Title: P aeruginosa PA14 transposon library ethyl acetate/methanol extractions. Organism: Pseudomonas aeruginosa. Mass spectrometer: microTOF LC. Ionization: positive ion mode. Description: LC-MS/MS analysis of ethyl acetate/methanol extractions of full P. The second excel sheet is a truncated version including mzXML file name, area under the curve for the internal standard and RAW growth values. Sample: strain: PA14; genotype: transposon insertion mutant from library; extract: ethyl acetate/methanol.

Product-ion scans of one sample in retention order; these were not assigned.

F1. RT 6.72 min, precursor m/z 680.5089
163.1503 (50)
184.8914 (48)
251.0502 (62)
311.3072 (56)
315.1086 (44)
348.1894 (77)
363.1928 (58)
383.1398 (270)
384.1487 (107)
399.4771 (73)
439.2026 (546)
440.2052 (117)
457.1967 (50)
495.2663 (591)
496.2686 (296)
512.6867 (46)
550.8817 (42)
551.3268 (1000)
552.3318 (153)
553.3480 (60)
607.3927 (367)
608.4038 (234)
608.5670 (58)
609.4163 (81)
610.3839 (44)
663.4618 (200)
664.4608 (89)
677.4705 (77)

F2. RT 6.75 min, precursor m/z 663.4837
307.1027 (28)
327.0777 (75)
363.1564 (33)
383.1433 (290)
384.1448 (82)
439.2037 (648)
440.2068 (129)
441.2197 (21)
495.2664 (1000)
496.2710 (289)
497.2678 (48)
547.5060 (23)
551.3295 (885)
552.3333 (276)
553.3262 (73)
554.3184 (21)
607.3927 (392)
608.3948 (89)
609.3994 (58)
661.5038 (22)

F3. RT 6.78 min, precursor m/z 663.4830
307.1113 (24)
327.0850 (101)
383.1441 (245)
384.1485 (49)
439.2042 (499)
440.2114 (144)
495.2689 (1000)
496.2723 (306)
497.2677 (62)
551.3279 (674)
552.3315 (175)
553.3369 (43)
607.3941 (248)
608.3930 (90)
609.4000 (39)

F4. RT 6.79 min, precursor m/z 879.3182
116.0528 (26)
129.1507 (30)
172.1187 (381)
173.1168 (120)
174.1246 (30)
213.1365 (138)
214.1274 (36)
216.1042 (53)
216.9296 (40)
217.1091 (249)
218.1154 (46)
270.0399 (32)
286.0375 (32)
287.1772 (41)
288.0059 (53)
322.2206 (46)
340.2693 (30)
356.0623 (35)
471.1021 (1000)
472.1043 (152)
473.1028 (436)
475.0869 (32)
537.3093 (44)
685.4219 (26)
694.2366 (55)

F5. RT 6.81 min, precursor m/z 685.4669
354.9565 (632)
383.1384 (456)
440.2176 (526)
496.2731 (789)
497.2737 (930)
553.3569 (456)
593.3808 (649)
608.3854 (965)
609.3829 (842)
665.4438 (1000)
671.4688 (824)
681.7812 (561)

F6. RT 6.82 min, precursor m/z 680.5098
111.1388 (53)
308.1176 (56)
363.1807 (117)
383.1411 (270)
384.1496 (97)
395.2598 (66)
439.2026 (813)
440.2085 (175)
495.2653 (1000)
495.5397 (32)
496.2702 (184)
548.3062 (44)
551.3296 (854)
552.3351 (209)
553.3391 (66)
577.5118 (51)
607.3894 (379)
608.3932 (158)
609.4025 (90)
610.4094 (49)
663.4519 (495)
664.4499 (109)
665.4780 (114)
677.5108 (83)

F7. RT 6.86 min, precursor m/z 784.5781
122.1018 (1000)
123.1019 (181)
124.0926 (248)
125.0900 (73)
260.0773 (67)
439.2050 (117)
495.2254 (64)
551.3275 (166)
607.4100 (55)
663.4631 (178)
686.4233 (85)

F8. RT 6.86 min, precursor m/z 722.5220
177.0545 (109)
327.0770 (56)
364.1888 (61)
383.1368 (307)
385.1481 (64)
390.3063 (67)
424.1659 (69)
439.2038 (112)
440.2130 (45)
460.4315 (56)
495.2670 (533)
496.2705 (125)
551.3381 (360)
552.3316 (187)
607.3954 (419)
608.3913 (141)
609.4357 (40)
663.4440 (136)
664.4507 (211)
681.1794 (77)
685.4343 (1000)
686.4401 (152)
686.6634 (51)

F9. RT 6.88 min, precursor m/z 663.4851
251.0535 (26)
307.1075 (28)
327.0803 (102)
328.0833 (25)
383.1398 (382)
384.1421 (69)
439.2023 (559)
440.2066 (127)
441.2070 (24)
495.2650 (1000)
496.2683 (262)
497.2752 (26)
551.3270 (765)
552.3328 (181)
553.3303 (36)
607.3892 (278)
608.3931 (59)

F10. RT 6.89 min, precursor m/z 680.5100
163.1414 (70)
298.2872 (54)
307.1029 (94)
316.1263 (48)
329.2238 (50)
383.1395 (202)
384.1596 (52)
439.2035 (489)
440.2062 (64)
443.6945 (40)
447.2596 (60)
495.2653 (782)
496.2657 (250)
496.4067 (44)
497.2733 (42)
550.8044 (44)
551.3250 (1000)
552.3312 (305)
553.3615 (54)
607.3824 (583)
608.3884 (220)
609.3925 (136)
611.4136 (44)
663.4393 (229)
664.4518 (114)
665.4561 (80)
666.4363 (44)
677.4814 (64)

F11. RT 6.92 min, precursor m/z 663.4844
307.1081 (40)
327.0794 (120)
383.1411 (335)
384.1449 (69)
439.2032 (516)
440.2070 (152)
495.2652 (1000)
496.2673 (285)
497.2672 (42)
551.3266 (877)
552.3284 (279)
553.3356 (47)
607.3880 (337)
608.3935 (88)
609.4013 (31)

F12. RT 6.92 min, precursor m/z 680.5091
133.1059 (49)
203.1121 (40)
256.2676 (44)
262.0547 (64)
307.1150 (93)
327.0923 (54)
338.3073 (40)
363.1801 (89)
364.1791 (54)
383.1448 (152)
384.1513 (169)
439.2038 (592)
440.1998 (201)
441.2086 (47)
480.2252 (44)
495.2652 (1000)
496.2709 (236)
497.2748 (52)
537.3810 (46)
551.3298 (936)
552.3356 (310)
593.2805 (54)
607.3886 (718)
608.3950 (300)
642.5345 (39)
663.4637 (302)
664.4554 (123)
670.7398 (59)

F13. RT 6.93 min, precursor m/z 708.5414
87.0480 (122)
172.9903 (76)
182.1626 (115)
240.9634 (76)
259.1634 (80)
285.2567 (92)
307.1038 (115)
376.3182 (115)
376.8006 (103)
383.1278 (95)
439.2007 (458)
440.2011 (298)
495.2643 (1000)
496.2612 (309)
497.2690 (88)
551.3337 (706)
552.3471 (267)
553.3370 (111)
603.9766 (50)
607.3868 (603)
608.3967 (359)
609.4147 (92)
629.4344 (130)
663.4523 (347)
705.4129 (73)
706.4798 (134)

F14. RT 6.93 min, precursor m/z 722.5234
135.1209 (20)
307.1150 (44)
327.0720 (35)
383.1380 (57)
384.1482 (20)
400.0755 (20)
420.1848 (22)
439.2068 (117)
440.2037 (81)
495.2695 (405)
496.2758 (98)
497.2714 (40)
551.3256 (250)
552.3335 (136)
553.3569 (22)
579.5083 (26)
607.3928 (426)
608.4062 (69)
663.4488 (101)
664.4755 (49)
666.4547 (21)
683.2179 (30)
685.4360 (1000)
686.4350 (148)
687.4387 (26)
688.5022 (27)
703.4167 (24)

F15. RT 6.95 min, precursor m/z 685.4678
351.0734 (197)
440.2164 (303)
495.2673 (321)
496.2705 (1000)
497.2968 (197)
498.2669 (228)
552.3234 (710)
553.3329 (284)
609.3816 (469)

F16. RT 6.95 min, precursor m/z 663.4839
251.0466 (22)
307.1105 (44)
327.0824 (118)
328.0847 (24)
383.1407 (365)
384.1448 (91)
439.2041 (597)
440.2048 (166)
441.2069 (20)
495.2665 (1000)
496.2701 (331)
497.2653 (60)
551.3299 (986)
552.3309 (314)
553.3346 (50)
607.3924 (351)
608.3949 (122)
609.4091 (23)

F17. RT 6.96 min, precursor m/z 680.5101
199.1802 (78)
251.0605 (50)
307.1203 (87)
334.8233 (50)
352.6660 (46)
363.1859 (57)
383.1326 (96)
384.1597 (61)
419.2454 (65)
439.2013 (464)
439.8785 (46)
440.2050 (227)
442.2344 (46)
482.7435 (87)
486.4196 (81)
495.2652 (730)
496.2660 (240)
497.3752 (59)
540.7115 (61)
551.3283 (571)
552.3347 (198)
553.3331 (74)
607.3942 (1000)
608.3948 (490)
643.2736 (68)
662.6111 (46)
663.4532 (222)
664.4568 (163)

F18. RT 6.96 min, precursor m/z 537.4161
87.0482 (343)
148.0564 (358)
286.1729 (373)
495.2996 (1000)
496.3238 (328)
535.5219 (358)

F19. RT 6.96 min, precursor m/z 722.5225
266.2610 (46)
281.0956 (36)
297.1338 (39)
327.0778 (37)
333.0478 (36)
377.0611 (44)
383.1406 (68)
439.2050 (189)
440.2039 (85)
495.2678 (367)
496.2744 (89)
551.3267 (281)
552.3349 (106)
553.3288 (65)
577.5107 (45)
607.3899 (269)
608.3904 (82)
609.4005 (39)
663.4512 (117)
664.4427 (90)
667.1982 (69)
678.7876 (44)
683.2324 (404)
684.2369 (94)
685.2357 (100)
685.4354 (1000)
686.4465 (142)
687.4444 (38)

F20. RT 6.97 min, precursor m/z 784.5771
121.0880 (88)
122.0977 (1000)
123.1058 (146)
124.0923 (127)
260.1704 (49)
270.1965 (46)
393.3138 (56)
414.2748 (76)
439.2053 (56)
495.2629 (71)
551.3363 (76)
552.3339 (151)
561.3583 (49)
608.4132 (59)
663.4810 (46)

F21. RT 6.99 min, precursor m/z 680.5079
279.1069 (92)
307.1091 (90)
317.1601 (57)
327.0802 (141)
383.1424 (174)
384.1472 (73)
439.2032 (668)
440.1983 (168)
441.2021 (87)
453.1177 (62)
495.2620 (1000)
496.2717 (201)
497.2750 (65)
509.1988 (62)
538.3875 (52)
551.3292 (908)
552.3267 (465)
552.8380 (35)
553.3383 (120)
591.2858 (57)
607.3918 (984)
608.3954 (302)
609.3910 (57)
643.2908 (79)
663.4569 (332)
664.4532 (106)
678.4827 (65)

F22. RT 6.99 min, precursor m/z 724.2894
439.2023 (42)
495.2632 (89)
496.2722 (39)
551.3311 (81)
552.3318 (23)
607.3875 (60)
608.4040 (33)
663.4612 (27)
683.2333 (111)
684.2477 (35)
685.2276 (57)
685.4364 (1000)
686.2340 (20)
686.4363 (325)

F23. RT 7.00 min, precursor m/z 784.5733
121.1092 (55)
122.0998 (1000)
123.1031 (157)
124.0934 (322)
288.1930 (55)
393.3026 (437)
394.2968 (137)
413.2710 (100)
414.2505 (72)
495.2648 (75)
496.2531 (130)
515.1581 (55)
551.3278 (70)
607.3913 (90)
643.3118 (52)
663.4763 (80)

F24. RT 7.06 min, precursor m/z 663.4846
251.0522 (74)
307.1121 (43)
327.0814 (147)
328.0889 (29)
383.1434 (383)
384.1459 (82)
439.2066 (709)
440.2083 (177)
441.2162 (37)
495.2686 (1000)
496.2705 (389)
497.2750 (45)
498.2711 (25)
551.3305 (729)
552.3353 (196)
553.3353 (30)
607.3962 (262)
608.3929 (95)
609.3989 (22)

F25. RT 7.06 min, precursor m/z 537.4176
535.3874 (1000)

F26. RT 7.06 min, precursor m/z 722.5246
173.9142 (47)
269.2964 (33)
339.2819 (36)
383.1445 (33)
383.3317 (36)
384.1272 (33)
390.2194 (39)
439.2038 (173)
440.2049 (63)
441.2167 (41)
495.2681 (272)
496.2685 (107)
498.9832 (47)
551.3203 (272)
552.3445 (85)
578.5072 (36)
592.7127 (60)
607.3970 (282)
608.4001 (238)
609.1968 (33)
609.3961 (41)
663.4533 (80)
664.1877 (31)
667.1971 (35)
683.2507 (47)
685.4359 (1000)
686.4299 (150)
703.4524 (55)

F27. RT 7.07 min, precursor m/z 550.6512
163.1505 (557)
191.1756 (311)
254.1199 (410)
282.1976 (311)
298.3396 (1000)
507.2906 (229)
548.6949 (262)

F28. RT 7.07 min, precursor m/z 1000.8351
143.0127 (25)
334.1719 (34)
340.3918 (32)
341.3985 (30)
363.1786 (41)
368.9370 (23)
439.2104 (94)
440.2139 (32)
495.2649 (1000)
496.2706 (236)
518.3458 (25)
528.7148 (21)
551.3274 (626)
552.3312 (239)
553.3317 (50)
607.3902 (813)
608.3954 (319)
609.4103 (38)
610.3802 (34)
663.4546 (860)
664.4615 (352)
665.4646 (108)
666.4641 (38)
701.8135 (22)
714.8414 (29)
728.1611 (21)
744.8879 (23)
805.3527 (31)

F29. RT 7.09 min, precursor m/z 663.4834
251.0525 (52)
252.0515 (34)
307.1057 (46)
308.1156 (20)
327.0822 (106)
328.0903 (20)
383.1432 (336)
384.1421 (72)
386.1258 (28)
439.2061 (648)
440.2090 (135)
441.2114 (32)
495.2674 (1000)
496.2699 (280)
497.2726 (42)
551.3281 (835)
552.3328 (331)
553.3459 (44)
607.3909 (288)
608.3892 (128)

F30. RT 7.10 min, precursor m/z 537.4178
158.0619 (1000)
198.1025 (657)
267.1462 (572)
300.3180 (657)
307.3058 (657)
369.2066 (629)
417.3167 (543)
480.8415 (543)
498.8695 (629)

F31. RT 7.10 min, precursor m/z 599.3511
123.0529 (1000)
251.0507 (867)
260.1605 (1000)
262.1690 (966)
291.1439 (867)
388.1323 (700)
473.3653 (700)
505.2885 (933)
596.5054 (833)

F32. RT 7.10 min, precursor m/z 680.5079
102.1304 (70)
170.1607 (70)
321.3514 (77)
336.2715 (61)
338.3435 (275)
340.3513 (148)
341.3516 (120)
378.7964 (66)
383.1490 (129)
383.2630 (56)
384.1264 (89)
428.9592 (61)
438.9418 (89)
439.2032 (662)
440.2117 (176)
442.9323 (108)
495.2681 (911)
496.2725 (256)
497.2723 (141)
498.3003 (66)
551.3292 (1000)
552.3328 (434)
592.2166 (63)
607.3928 (625)
608.3892 (185)
663.4594 (207)
664.4601 (153)
678.4318 (68)

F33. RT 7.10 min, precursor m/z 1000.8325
339.2351 (26)
340.3008 (27)
340.4077 (29)
363.1780 (22)
384.1494 (23)
439.2090 (149)
440.2115 (29)
446.4135 (22)
495.2679 (795)
496.2674 (411)
497.2780 (45)
551.3298 (768)
552.3288 (279)
553.3328 (73)
607.3911 (1000)
608.3956 (297)
609.4038 (49)
663.4568 (898)
664.4599 (510)
665.4683 (62)
696.6397 (22)
876.4600 (21)
981.1583 (21)

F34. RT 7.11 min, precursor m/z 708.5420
183.1193 (120)
250.2535 (135)
363.1448 (72)
367.3107 (110)
369.3291 (72)
371.3333 (164)
372.3071 (94)
383.1439 (135)
384.1446 (60)
439.2079 (544)
439.3980 (69)
440.2079 (141)
458.7525 (167)
495.0080 (57)
495.2679 (1000)
496.2766 (261)
497.2337 (91)
551.3352 (403)
552.3331 (248)
573.5664 (107)
607.3895 (409)
608.4044 (277)
663.4581 (412)
664.4562 (230)
665.4993 (50)
706.3973 (88)
706.5074 (63)

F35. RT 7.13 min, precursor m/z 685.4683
286.0219 (475)
363.1442 (424)
383.1537 (475)
385.1488 (525)
439.1969 (424)
496.2626 (966)
552.3320 (1000)
609.3982 (763)
665.4852 (763)
683.4817 (424)

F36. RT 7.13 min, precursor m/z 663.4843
147.1242 (21)
251.0560 (23)
305.9325 (21)
307.1154 (25)
308.1104 (20)
327.0774 (72)
328.0900 (29)
383.1422 (353)
384.1474 (67)
385.1488 (49)
439.2024 (489)
440.2047 (139)
441.2095 (50)
495.2669 (1000)
496.2690 (346)
497.2704 (51)
551.3284 (757)
552.3326 (189)
553.3504 (37)
607.3902 (248)
608.3920 (141)
609.4106 (25)
661.4659 (31)

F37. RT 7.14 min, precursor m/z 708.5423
149.1052 (85)
253.0539 (82)
328.1044 (76)
361.0338 (63)
383.1332 (302)
384.1363 (82)
389.3004 (76)
439.2030 (468)
440.2175 (100)
442.1003 (85)
495.2667 (1000)
496.2681 (532)
497.2897 (57)
498.2625 (51)
551.3238 (937)
552.3336 (350)
553.3577 (51)
607.3911 (646)
608.0049 (112)
608.4007 (187)
609.4478 (45)
619.4647 (60)
652.9010 (133)
656.4399 (112)
663.4503 (695)
664.4562 (214)
705.4816 (57)

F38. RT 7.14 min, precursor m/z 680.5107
166.0943 (63)
192.1813 (56)
294.1965 (85)
295.1922 (70)
298.2664 (54)
298.7730 (67)
340.3580 (76)
363.1630 (49)
383.1486 (151)
384.1338 (49)
439.0870 (47)
439.2032 (416)
440.2011 (135)
441.2028 (74)
495.2687 (1000)
496.2782 (297)
497.2795 (52)
505.2669 (54)
537.3878 (49)
551.3322 (681)
552.3328 (162)
553.3295 (79)
607.3880 (573)
608.4017 (124)
609.3890 (196)
633.3752 (45)
663.4600 (319)
664.4614 (88)

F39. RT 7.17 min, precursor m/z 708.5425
179.1473 (55)
239.2451 (55)
245.1969 (45)
288.1817 (96)
326.3055 (64)
383.1451 (175)
419.2581 (45)
439.2013 (428)
440.2039 (200)
441.2121 (75)
495.2628 (1000)
496.2733 (250)
497.2610 (49)
505.6821 (49)
512.1815 (64)
537.4039 (55)
539.3928 (55)
551.3256 (699)
552.3333 (254)
553.3275 (45)
607.3931 (597)
608.4012 (258)
609.3964 (92)
663.4532 (414)
664.4595 (337)
665.4474 (38)
706.4644 (36)
706.7006 (45)

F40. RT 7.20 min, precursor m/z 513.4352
143.0274 (769)
176.0720 (962)
237.1101 (1000)
240.1624 (1000)
258.1483 (1000)
260.0772 (846)
260.1594 (923)
273.1373 (731)
393.3216 (769)
471.1057 (962)
474.3652 (769)
475.2930 (1000)
480.4483 (962)
483.3727 (1000)
496.4721 (654)
507.0295 (769)
510.3730 (731)

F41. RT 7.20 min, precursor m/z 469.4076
85.0673 (509)
116.0600 (528)
172.1216 (1000)
173.1328 (434)
227.2049 (434)
311.2952 (377)
313.2099 (415)
425.3217 (453)
427.3055 (359)
464.5436 (434)
467.2401 (359)
467.3365 (415)

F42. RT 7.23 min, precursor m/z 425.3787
177.1563 (59)
189.1534 (38)
225.1058 (43)
226.2165 (43)
244.2294 (49)
259.2043 (33)
261.2195 (42)
314.2600 (33)
338.2133 (35)
344.9160 (42)
347.2281 (43)
365.2357 (47)
385.3107 (33)
391.2569 (52)
407.2908 (120)
408.3053 (61)
421.3483 (45)
422.3775 (64)
423.3256 (1000)

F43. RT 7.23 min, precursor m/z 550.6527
254.1699 (115)
258.1484 (143)
298.2218 (124)
298.3524 (1000)
430.5035 (88)
475.4460 (92)
478.7734 (120)
503.2621 (97)
546.6998 (138)
548.4043 (97)
548.5269 (83)
548.8629 (124)

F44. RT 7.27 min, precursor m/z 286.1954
146.0629 (182)
147.0717 (306)
159.0753 (91)
161.0480 (81)
162.0526 (121)
174.0563 (216)
175.0664 (616)
176.0745 (71)
183.0667 (67)
184.0787 (77)
185.0555 (67)
186.0586 (1000)
187.0551 (101)
188.0747 (313)
196.0703 (88)
200.0710 (256)
201.0730 (77)
202.0956 (98)
216.1030 (104)
249.1846 (91)
259.1321 (81)
273.1475 (67)
284.3203 (104)

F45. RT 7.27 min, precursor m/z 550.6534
171.1507 (290)
200.0350 (280)
253.1950 (210)
292.2419 (240)
296.3093 (190)
297.2756 (270)
298.3483 (1000)
299.3452 (480)
307.1702 (240)
397.3258 (210)
442.5411 (230)
481.2864 (230)
532.3239 (400)
547.3619 (170)
548.3694 (210)
548.5143 (190)

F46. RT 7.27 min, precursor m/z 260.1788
107.0904 (167)
130.0642 (221)
147.0726 (373)
148.0714 (128)
174.0479 (118)
175.0655 (1000)
176.0672 (78)
186.0568 (294)
188.0733 (378)
258.1439 (132)

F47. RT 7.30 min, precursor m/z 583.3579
135.1205 (257)
214.1394 (324)
219.1868 (297)
283.2676 (473)
299.1793 (365)
300.2055 (351)
336.2342 (378)
338.0951 (311)
433.9342 (459)
461.4154 (338)
468.2726 (473)
473.3344 (432)
497.2818 (1000)
539.3278 (649)
541.4351 (270)
581.3558 (540)
581.4901 (338)

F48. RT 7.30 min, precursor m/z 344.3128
88.0795 (292)
114.9668 (258)
162.1334 (315)
174.0981 (427)
217.1533 (326)
230.1536 (281)
244.1689 (461)
286.2253 (247)
288.2237 (348)
315.1636 (281)
328.2638 (1000)
329.2779 (315)
330.2652 (326)

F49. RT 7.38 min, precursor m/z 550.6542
137.1430 (738)
151.1190 (715)
154.0161 (524)
170.0928 (762)
273.7264 (690)
292.8188 (595)
298.3526 (1000)
299.3443 (810)
383.3347 (548)
548.3380 (715)
548.5176 (571)

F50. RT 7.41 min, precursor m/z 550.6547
298.3616 (48)
299.3562 (87)
307.1148 (80)
358.3007 (135)
363.1667 (74)
419.2303 (232)
420.2232 (77)
427.3348 (68)
441.2188 (100)
497.2809 (1000)
498.2851 (273)
515.2915 (93)
547.3703 (55)
548.7724 (64)

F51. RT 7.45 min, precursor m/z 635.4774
195.1348 (538)
199.1350 (513)
341.2682 (1000)
381.2681 (590)
394.6758 (872)
412.4213 (513)
587.5091 (564)
631.5473 (590)
633.4388 (590)
